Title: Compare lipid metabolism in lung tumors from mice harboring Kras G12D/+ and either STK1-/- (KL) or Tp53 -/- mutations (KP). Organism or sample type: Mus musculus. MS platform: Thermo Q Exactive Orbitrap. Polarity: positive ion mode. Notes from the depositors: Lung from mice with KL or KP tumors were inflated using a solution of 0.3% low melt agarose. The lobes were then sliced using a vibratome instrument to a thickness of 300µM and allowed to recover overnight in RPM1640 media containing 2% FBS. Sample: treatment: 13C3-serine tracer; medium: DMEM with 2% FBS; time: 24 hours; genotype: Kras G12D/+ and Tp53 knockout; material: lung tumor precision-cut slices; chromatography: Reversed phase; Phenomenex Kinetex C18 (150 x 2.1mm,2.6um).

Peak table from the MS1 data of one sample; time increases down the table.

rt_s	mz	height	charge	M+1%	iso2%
1026	722.665	1.3e6	-	-	-
1027	890.798	2.2e6	1	44	-
1027	888.794	8.6e5	-	-	-
1027	909.731	3.8e6	1	76	-
1027	736.645	2.3e6	1	52	18
1027	841.786	1.2e6	-	-	-
1027	721.660	1.1e6	-	-	-
1027	925.706	8.7e5	-	-	-
1028	723.605	2.3e6	1	57	-
1029	1430.012	7.5e5	1	120	52
1029	1451.994	5.6e5	1	96	-
1029	886.785	3.7e6	1	63	-
1029	1448.041	9.3e5	1	63	-
1029	911.739	8.8e5	-	-	-
1031	1447.039	9.8e5	-	-	-
1032	937.805	1.1e6	-	-	-
1032	1027.844	1.1e6	-	-	-
1032	806.759	1.2e6	-	-	-
1032	1036.909	5.7e5	-	-	-
1033	914.800	4.5e6	-	-	-
1033	910.786	4.4e6	1	64	-
1033	936.801	1.7e6	-	-	-
1033	983.784	5.7e5	-	-	-
1034	1006.861	9.5e5	-	-	-
1034	1026.840	5.6e5	-	-	-
1034	915.802	1.5e6	-	-	-
1034	918.752	6.5e5	-	-	-
1035	854.760	1.3e6	-	-	-
1035	598.577	9.0e5	1	52	-
1035	1035.907	8.1e5	-	-	-
1035	746.666	7.0e5	1	45	-
1035	1024.833	1.3e6	1	79	-
1035	982.783	1.1e6	-	-	-
1035	660.614	7.6e5	-	-	-
1035	980.777	6.6e5	1	53	-
1036	981.861	2.3e6	-	-	-
1036	960.897	7.5e5	-	-	-
1037	855.764	7.9e5	1	33	-
1037	1003.774	5.9e5	-	-	-
1037	807.764	7.6e5	-	-	-
1038	976.824	3.3e6	-	-	-
1038	1002.829	1.4e6	1	26	-
1039	1005.862	1.6e6	-	-	-
1039	982.859	1.2e6	-	-	-
1039	957.822	8.1e5	-	-	-
1039	938.836	6.4e5	-	-	-
1040	1001.827	3.1e6	-	-	-
1040	930.761	2.8e6	-	-	-
1040	936.831	1.7e6	-	-	-
1040	984.839	5.7e5	-	-	-
1040	932.767	5.9e6	1	48	-
1040	998.817	4.3e6	1	80	-
1040	978.849	3.5e6	-	-	-
1040	888.819	2.3e6	-	-	-
1040	983.868	1.1e6	-	-	-
1040	868.784	1.0e6	1	42	-
1040	896.808	6.2e5	1	57	-
1041	838.751	8.0e5	-	-	-
1041	937.834	1.5e6	-	-	-
1042	969.833	7.3e5	-	-	-
1042	723.669	6.9e5	1	26	-
1042	1646.449	6.8e5	-	-	-
1042	963.904	6.3e5	-	-	-
1043	908.837	1.0e6	-	-	-
1044	867.781	1.6e6	-	-	-
1044	907.773	1.3e6	-	-	-
1044	722.666	1.2e6	-	-	-
1044	1474.058	6.4e5	1	55	-
1044	971.738	5.9e5	-	-	-
1045	934.792	2.0e6	-	-	-
1045	1004.864	1.7e6	-	-	-
1045	945.730	1.1e6	-	-	-
1045	957.768	2.5e6	1	34	-
1045	931.765	1.1e6	-	-	-
1045	889.822	1.1e6	-	-	-
1045	1647.449	1.0e6	1	125	-
1045	1650.447	7.9e5	1	72	-
1045	874.654	7.7e5	-	-	-
1045	836.676	6.4e5	1	63	30
1045	1456.027	6.2e5	-	-	-
1045	891.769	5.4e5	-	-	-
1046	969.730	2.5e6	-	-	-
1046	892.774	5.8e5	-	-	-
1046	1473.054	7.4e5	-	-	-
1047	954.819	1.6e6	-	-	-
1047	1649.448	1.0e6	-	-	-
1049	940.835	6.9e5	-	-	-
1049	973.742	6.8e5	1	54	-
1050	889.762	2.2e6	-	-	-
1050	970.734	1.7e6	-	-	-
1050	990.823	1.0e6	1	71	-
1050	979.774	9.0e5	-	-	-
1050	956.766	4.9e6	-	-	-
1050	933.789	2.8e6	-	-	-
1050	862.823	1.3e6	-	-	-
1050	748.681	5.8e5	1	68	-
1051	762.661	1.2e6	-	-	-
1051	894.830	1.0e6	-	-	-
1051	939.779	6.6e5	1	71	-
1051	972.741	1.2e6	-	-	-
